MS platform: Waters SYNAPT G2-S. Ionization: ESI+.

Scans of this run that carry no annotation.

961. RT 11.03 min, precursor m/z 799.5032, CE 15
{"MZ": [622.367, 738.650, 770.880, 773.474, 773.519, 785.665, 785.888, 787.662, 789.808, 799.505], "ab": [13, 16, 14, 16, 19, 22, 12, 13, 17, 100]}

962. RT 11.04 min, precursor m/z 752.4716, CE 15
{"MZ": [89.062, 583.030, 718.622, 723.635, 724.060, 729.080, 735.360, 740.714, 741.074, 743.127], "ab": [87, 66, 63, 100, 94, 65, 67, 69, 87, 67]}

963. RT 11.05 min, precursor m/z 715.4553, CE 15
{"MZ": [600.702, 673.630, 680.763, 688.294, 691.629, 694.147, 694.425, 703.246, 710.934, 715.464], "ab": [66, 45, 49, 48, 36, 42, 40, 37, 33, 100]}

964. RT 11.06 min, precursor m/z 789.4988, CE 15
{"MZ": [184.074, 597.709, 614.118, 738.796, 756.676, 775.891, 778.907, 779.083, 785.583, 789.491], "ab": [100, 28, 25, 22, 31, 28, 24, 23, 23, 36]}

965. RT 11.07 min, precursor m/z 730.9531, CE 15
{"MZ": [515.148, 613.166, 661.383, 672.479, 682.834, 688.988, 691.412, 704.692, 720.590, 729.452], "ab": [97, 88, 86, 95, 91, 88, 92, 100, 90, 99]}

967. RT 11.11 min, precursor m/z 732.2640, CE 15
{"MZ": [586.046, 666.143, 703.088, 714.934, 718.038, 721.123, 723.615, 724.114, 724.132, 732.258], "ab": [28, 32, 31, 28, 30, 55, 69, 34, 29, 100]}

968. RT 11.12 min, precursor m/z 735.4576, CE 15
{"MZ": [371.245, 420.509, 446.939, 660.094, 713.812, 718.833, 726.290, 728.201, 733.945, 735.455], "ab": [13, 14, 15, 20, 18, 14, 20, 16, 24, 100]}

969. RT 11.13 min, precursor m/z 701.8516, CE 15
{"MZ": [393.893, 533.332, 600.864, 611.214, 653.801, 688.235, 693.769, 694.428, 694.442, 695.998], "ab": [69, 64, 82, 76, 100, 73, 65, 85, 90, 77]}

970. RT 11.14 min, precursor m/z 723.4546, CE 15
{"MZ": [133.088, 532.679, 620.902, 692.437, 701.434, 702.436, 711.860, 719.594, 721.875, 723.453], "ab": [9, 9, 12, 11, 11, 9, 13, 9, 15, 100]}

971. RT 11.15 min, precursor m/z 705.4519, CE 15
{"MZ": [451.505, 481.807, 694.041, 694.097, 694.242, 694.429, 694.590, 694.770, 703.448, 705.448], "ab": [63, 67, 95, 68, 100, 65, 92, 62, 72, 86]}

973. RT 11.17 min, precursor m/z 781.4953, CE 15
{"MZ": [184.074, 597.482, 598.485, 716.735, 750.148, 755.882, 770.477, 772.081, 773.479, 781.497], "ab": [29, 62, 38, 27, 29, 30, 36, 28, 41, 100]}

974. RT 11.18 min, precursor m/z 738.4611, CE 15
{"MZ": [503.905, 507.816, 553.661, 618.379, 711.442, 711.591, 712.439, 726.798, 728.443, 738.462], "ab": [19, 19, 23, 19, 23, 22, 25, 41, 22, 100]}

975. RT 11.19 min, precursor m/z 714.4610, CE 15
{"MZ": [133.085, 416.254, 478.296, 637.360, 687.273, 692.598, 694.285, 694.443, 704.757, 708.879], "ab": [71, 84, 100, 94, 70, 84, 71, 70, 89, 91]}

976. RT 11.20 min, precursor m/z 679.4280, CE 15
{"MZ": [443.432, 592.027, 605.866, 618.380, 636.275, 642.412, 667.918, 669.545, 670.127, 679.424], "ab": [48, 44, 40, 49, 40, 42, 67, 38, 44, 100]}

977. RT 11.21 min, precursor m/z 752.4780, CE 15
{"MZ": [673.471, 718.948, 726.119, 730.800, 741.475, 742.261, 742.447, 744.731, 750.761, 752.483], "ab": [16, 18, 18, 15, 28, 16, 13, 17, 15, 100]}

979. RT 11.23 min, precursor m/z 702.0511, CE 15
{"MZ": [419.027, 463.551, 662.913, 669.747, 677.422, 680.133, 689.316, 691.426, 691.573, 696.805], "ab": [55, 69, 59, 50, 84, 48, 100, 60, 65, 47]}

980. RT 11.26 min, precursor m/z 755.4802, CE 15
{"MZ": [184.073, 442.028, 642.409, 672.907, 726.632, 734.117, 734.706, 743.801, 753.631, 755.477], "ab": [100, 16, 16, 16, 16, 16, 18, 22, 15, 34]}

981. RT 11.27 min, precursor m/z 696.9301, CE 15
{"MZ": [499.305, 504.317, 558.834, 613.377, 677.658, 683.219, 685.077, 687.605, 694.325, 696.930], "ab": [45, 51, 36, 37, 58, 43, 35, 41, 37, 100]}

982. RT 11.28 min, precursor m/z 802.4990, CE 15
{"MZ": [472.885, 492.030, 714.606, 744.784, 752.875, 770.476, 780.427, 788.479, 789.081, 802.492], "ab": [33, 33, 31, 32, 32, 51, 36, 31, 34, 100]}

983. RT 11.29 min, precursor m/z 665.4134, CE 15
{"MZ": [523.334, 533.081, 635.061, 641.408, 641.741, 642.395, 650.999, 651.915, 652.143, 665.412], "ab": [35, 45, 38, 36, 35, 34, 32, 32, 46, 100]}

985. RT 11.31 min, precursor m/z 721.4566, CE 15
{"MZ": [600.868, 654.551, 674.840, 692.109, 700.200, 700.367, 706.229, 716.772, 719.385, 721.451], "ab": [41, 32, 35, 43, 33, 43, 35, 33, 32, 100]}

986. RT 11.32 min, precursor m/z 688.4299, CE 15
{"MZ": [440.541, 450.522, 476.285, 636.403, 659.446, 676.424, 677.270, 682.284, 688.420, 688.434], "ab": [33, 55, 27, 27, 38, 41, 28, 34, 28, 100]}

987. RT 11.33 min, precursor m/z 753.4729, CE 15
{"MZ": [617.373, 653.097, 726.663, 730.464, 740.954, 744.137, 745.035, 746.871, 750.791, 753.481], "ab": [100, 74, 67, 71, 53, 58, 71, 59, 76, 89]}

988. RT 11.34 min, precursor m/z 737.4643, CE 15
{"MZ": [591.181, 597.022, 710.092, 721.935, 723.265, 723.656, 726.122, 726.457, 729.293, 733.886], "ab": [36, 44, 30, 34, 30, 100, 50, 56, 31, 30]}

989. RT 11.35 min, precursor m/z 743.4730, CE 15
{"MZ": [677.681, 703.946, 726.391, 729.457, 729.659, 731.625, 732.285, 732.600, 733.627, 743.470], "ab": [34, 24, 45, 32, 32, 28, 31, 26, 32, 100]}

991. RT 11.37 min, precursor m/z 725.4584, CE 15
{"MZ": [428.264, 576.141, 581.109, 632.056, 671.007, 677.363, 686.431, 714.098, 714.456, 723.453], "ab": [50, 50, 68, 52, 74, 51, 72, 56, 100, 89]}

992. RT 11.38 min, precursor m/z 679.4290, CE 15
{"MZ": [471.039, 479.889, 610.966, 647.215, 655.935, 661.403, 667.835, 670.096, 671.288, 679.427], "ab": [25, 26, 28, 26, 24, 29, 23, 25, 24, 100]}

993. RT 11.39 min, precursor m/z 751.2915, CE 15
{"MZ": [478.048, 490.305, 542.482, 583.753, 706.449, 724.455, 728.614, 731.116, 738.261, 741.448], "ab": [56, 67, 69, 66, 81, 64, 59, 81, 63, 100]}

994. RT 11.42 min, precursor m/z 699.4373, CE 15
{"MZ": [133.088, 611.372, 643.904, 658.010, 662.756, 666.018, 668.224, 686.025, 687.603, 699.443], "ab": [18, 20, 18, 30, 24, 17, 17, 18, 29, 100]}

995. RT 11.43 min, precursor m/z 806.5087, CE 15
{"MZ": [420.259, 472.047, 534.918, 626.885, 696.638, 737.728, 772.318, 780.066, 793.689, 806.503], "ab": [60, 66, 100, 59, 73, 71, 75, 61, 77, 66]}

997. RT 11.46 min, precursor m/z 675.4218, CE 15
{"MZ": [508.567, 522.316, 551.532, 564.105, 616.384, 635.385, 659.162, 662.922, 665.600, 675.430], "ab": [78, 82, 61, 81, 60, 66, 63, 100, 68, 67]}

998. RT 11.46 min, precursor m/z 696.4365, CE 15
{"MZ": [468.049, 484.689, 539.316, 620.042, 622.446, 628.057, 662.919, 667.630, 678.956, 693.766], "ab": [48, 76, 50, 48, 50, 100, 91, 58, 48, 49]}

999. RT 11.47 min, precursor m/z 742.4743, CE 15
{"MZ": [541.341, 614.883, 690.330, 706.588, 707.411, 714.652, 732.258, 732.452, 733.718, 742.472], "ab": [51, 54, 51, 85, 49, 53, 51, 100, 63, 66]}

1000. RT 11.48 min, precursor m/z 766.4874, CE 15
{"MZ": [536.723, 635.419, 679.753, 702.140, 704.841, 716.951, 744.898, 753.073, 754.280, 764.878], "ab": [74, 68, 67, 99, 77, 90, 100, 72, 68, 78]}

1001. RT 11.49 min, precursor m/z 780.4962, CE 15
{"MZ": [568.351, 597.477, 607.968, 675.624, 728.940, 746.956, 758.121, 767.678, 768.677, 770.477], "ab": [75, 61, 71, 64, 72, 66, 84, 100, 91, 65]}

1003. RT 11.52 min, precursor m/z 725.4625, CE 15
{"MZ": [640.680, 656.682, 659.011, 697.437, 698.768, 702.099, 703.772, 714.853, 717.167, 718.095], "ab": [52, 85, 75, 80, 56, 52, 52, 100, 63, 56]}

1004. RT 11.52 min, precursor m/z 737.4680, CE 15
{"MZ": [333.201, 563.085, 671.123, 700.248, 708.240, 717.730, 726.268, 726.651, 726.786, 737.472], "ab": [89, 81, 85, 95, 89, 97, 84, 100, 82, 99]}

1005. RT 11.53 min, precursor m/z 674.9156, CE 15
{"MZ": [558.856, 568.092, 628.377, 654.527, 655.414, 663.076, 665.974, 670.615, 671.818, 673.163], "ab": [100, 97, 53, 76, 49, 54, 61, 75, 67, 65]}

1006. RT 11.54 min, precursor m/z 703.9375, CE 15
{"MZ": [537.322, 540.847, 594.644, 611.977, 685.521, 692.429, 694.571, 696.868, 702.430, 703.936], "ab": [71, 72, 100, 74, 75, 83, 75, 73, 98, 71]}

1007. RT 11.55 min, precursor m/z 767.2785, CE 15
{"MZ": [505.295, 519.321, 722.215, 729.263, 738.454, 756.449, 756.482, 765.616, 765.757, 767.277], "ab": [50, 47, 61, 44, 81, 61, 53, 80, 78, 100]}

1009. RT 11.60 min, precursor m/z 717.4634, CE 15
{"MZ": [396.225, 528.734, 561.345, 632.789, 639.628, 678.082, 691.832, 705.353, 707.442, 717.459], "ab": [26, 25, 31, 32, 27, 23, 26, 32, 37, 100]}

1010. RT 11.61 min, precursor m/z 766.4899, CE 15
{"MZ": [580.146, 687.588, 695.683, 706.445, 714.931, 728.461, 758.895, 764.681, 764.815, 766.479], "ab": [65, 100, 73, 60, 68, 66, 85, 79, 73, 71]}

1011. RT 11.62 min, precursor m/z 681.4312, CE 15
{"MZ": [452.275, 541.569, 571.548, 654.822, 656.690, 662.618, 667.424, 668.017, 671.042, 673.056], "ab": [49, 61, 46, 62, 100, 45, 45, 63, 58, 51]}

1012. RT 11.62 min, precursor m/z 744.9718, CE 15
{"MZ": [616.239, 682.698, 718.952, 720.150, 723.785, 736.328, 736.678, 736.794, 740.289, 744.976], "ab": [71, 59, 82, 60, 100, 66, 61, 73, 68, 92]}

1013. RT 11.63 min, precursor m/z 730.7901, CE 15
{"MZ": [481.583, 593.615, 597.558, 656.212, 656.428, 703.781, 717.046, 717.865, 721.611, 722.160], "ab": [70, 47, 50, 60, 50, 64, 100, 69, 68, 54]}

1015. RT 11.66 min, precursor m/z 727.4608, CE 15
{"MZ": [433.092, 529.095, 570.338, 592.689, 686.442, 687.442, 713.205, 715.436, 716.620, 721.441], "ab": [58, 76, 56, 71, 59, 65, 100, 62, 59, 61]}

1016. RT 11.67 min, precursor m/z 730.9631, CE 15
{"MZ": [564.050, 638.601, 639.397, 704.094, 708.694, 717.595, 720.619, 721.727, 726.449, 730.962], "ab": [72, 54, 50, 66, 81, 85, 82, 48, 61, 100]}

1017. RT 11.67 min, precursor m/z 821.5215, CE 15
{"MZ": [401.953, 652.168, 667.818, 779.659, 783.573, 786.752, 800.193, 809.170, 819.519, 821.516], "ab": [52, 41, 96, 46, 42, 45, 43, 48, 62, 100]}

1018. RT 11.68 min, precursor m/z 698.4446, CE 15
{"MZ": [446.780, 562.355, 595.622, 631.153, 638.871, 651.402, 670.409, 675.238, 679.429, 680.256], "ab": [61, 78, 62, 66, 100, 58, 61, 58, 59, 58]}

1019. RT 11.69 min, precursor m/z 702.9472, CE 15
{"MZ": [573.404, 594.974, 605.401, 606.133, 626.066, 662.036, 680.416, 690.239, 691.429, 692.089], "ab": [100, 67, 95, 74, 64, 68, 77, 71, 86, 73]}

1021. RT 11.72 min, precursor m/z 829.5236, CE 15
{"MZ": [331.098, 332.100, 522.417, 575.297, 744.881, 772.503, 801.662, 814.333, 821.018, 829.524], "ab": [24, 4, 4, 4, 5, 5, 6, 4, 4, 100]}

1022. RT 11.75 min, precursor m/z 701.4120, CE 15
{"MZ": [519.523, 566.098, 640.729, 669.174, 671.067, 673.762, 674.590, 689.778, 692.428, 701.407], "ab": [7, 7, 7, 8, 6, 5, 6, 6, 8, 100]}

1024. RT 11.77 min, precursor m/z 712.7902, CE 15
{"MZ": [476.036, 485.300, 534.347, 563.844, 580.853, 600.058, 611.540, 617.629, 694.109, 700.237], "ab": [64, 77, 70, 67, 58, 58, 100, 60, 71, 61]}

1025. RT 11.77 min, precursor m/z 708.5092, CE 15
{"MZ": [439.204, 467.295, 495.266, 496.269, 551.329, 607.388, 639.419, 663.440, 663.454, 664.463], "ab": [83, 53, 100, 56, 68, 62, 33, 43, 68, 32]}

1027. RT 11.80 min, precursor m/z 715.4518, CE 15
{"MZ": [333.708, 557.675, 671.287, 687.396, 688.082, 690.566, 699.305, 706.729, 713.123, 715.448], "ab": [61, 100, 47, 71, 75, 66, 48, 47, 46, 46]}

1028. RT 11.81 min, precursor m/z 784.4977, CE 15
{"MZ": [184.078, 366.222, 582.866, 745.723, 773.300, 776.486, 781.142, 782.683, 782.694, 784.502], "ab": [31, 32, 68, 28, 31, 100, 57, 38, 50, 33]}

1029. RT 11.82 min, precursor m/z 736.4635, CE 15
{"MZ": [539.069, 556.871, 625.372, 665.387, 688.971, 694.045, 718.348, 720.469, 726.634, 728.450], "ab": [60, 52, 65, 59, 62, 62, 82, 61, 59, 100]}

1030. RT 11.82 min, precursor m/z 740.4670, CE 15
{"MZ": [572.343, 680.420, 683.475, 692.106, 703.245, 705.243, 711.633, 729.462, 735.012, 740.462], "ab": [100, 59, 53, 47, 50, 66, 55, 55, 89, 62]}

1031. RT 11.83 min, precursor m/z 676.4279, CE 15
{"MZ": [130.067, 499.304, 537.733, 552.140, 583.347, 621.391, 650.408, 655.738, 661.431, 663.414], "ab": [55, 44, 62, 100, 54, 47, 66, 60, 47, 76]}

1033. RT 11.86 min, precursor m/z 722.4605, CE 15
{"MZ": [404.436, 421.257, 447.269, 509.049, 536.328, 655.745, 669.655, 703.849, 705.209, 713.789], "ab": [56, 69, 56, 99, 82, 62, 67, 61, 100, 78]}
